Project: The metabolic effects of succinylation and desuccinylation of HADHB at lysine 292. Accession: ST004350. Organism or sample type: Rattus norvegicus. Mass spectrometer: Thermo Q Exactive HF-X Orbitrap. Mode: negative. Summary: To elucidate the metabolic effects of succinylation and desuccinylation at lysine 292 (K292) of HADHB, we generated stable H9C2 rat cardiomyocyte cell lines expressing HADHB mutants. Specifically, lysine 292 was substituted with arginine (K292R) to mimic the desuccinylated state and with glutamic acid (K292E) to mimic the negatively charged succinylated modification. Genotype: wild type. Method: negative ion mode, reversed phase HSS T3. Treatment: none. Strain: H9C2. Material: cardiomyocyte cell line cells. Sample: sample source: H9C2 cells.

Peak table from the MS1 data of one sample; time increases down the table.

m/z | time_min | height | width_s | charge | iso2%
263.1284 | 4.81 | 4.5e5 | 4 | - | -
285.0334 | 4.82 | 3.3e6 | 4 | - | -
257.0482 | 4.82 | 6.8e5 | 12 | - | -
177.0399 | 4.82 | 5.7e5 | 10 | - | -
341.1245 | 4.82 | 5.1e5 | 8 | - | -
96.9209 | 4.82 | 5.1e5 | 35 | - | -
96.9759 | 4.82 | 4.8e5 | 12 | - | -
223.0823 | 4.83 | 1.3e6 | 3 | - | -
300.1810 | 4.83 | 1.2e6 | 4 | - | -
127.1117 | 4.83 | 5.4e5 | 16 | - | -
287.1394 | 4.85 | 3.8e6 | 5 | 1 | -
259.1551 | 4.85 | 8.7e5 | 9 | - | -
463.0931 | 4.85 | 7.9e5 | 6 | - | -
259.1130 | 4.85 | 4.9e5 | 4 | - | -
401.0939 | 4.86 | 7.3e5 | 7 | - | -
191.1068 | 4.86 | 6.3e5 | 5 | - | -
109.0284 | 4.86 | 5.4e5 | 8 | - | -
133.0495 | 4.86 | 5.4e5 | 13 | - | -
297.1690 | 4.86 | 4.6e5 | 8 | - | -
152.0026 | 4.86 | 4.5e5 | 9 | - | -
124.1319 | 4.87 | 4.7e6 | 4 | - | -
186.1658 | 4.87 | 1.8e6 | 4 | - | -
207.1412 | 4.87 | 1.6e6 | 4 | - | -
193.0891 | 4.87 | 1.0e6 | 10 | - | -
229.0501 | 4.87 | 1.0e6 | 7 | - | -
302.1068 | 4.87 | 8.1e5 | 4 | - | -
273.4743 | 4.87 | 6.7e5 | 10 | - | -
127.1428 | 4.87 | 6.7e5 | 7 | - | -
259.0096 | 4.87 | 6.5e5 | 11 | - | -
362.1058 | 4.87 | 5.9e5 | 8 | - | -
174.9458 | 4.87 | 5.5e5 | 29 | - | -
261.9611 | 4.87 | 5.5e5 | 23 | - | -
145.0607 | 4.87 | 5.0e5 | 24 | - | -
152.9999 | 4.87 | 4.8e5 | 8 | - | -
403.5546 | 4.87 | 4.6e5 | 16 | - | -
194.0817 | 4.87 | 4.6e5 | 4 | - | -
154.0913 | 4.88 | 1.5e6 | 4 | - | -
294.4799 | 4.88 | 1.2e6 | 35 | - | -
284.1322 | 4.88 | 9.0e5 | 4 | - | -
84.9896 | 4.88 | 4.5e5 | 23 | - | -
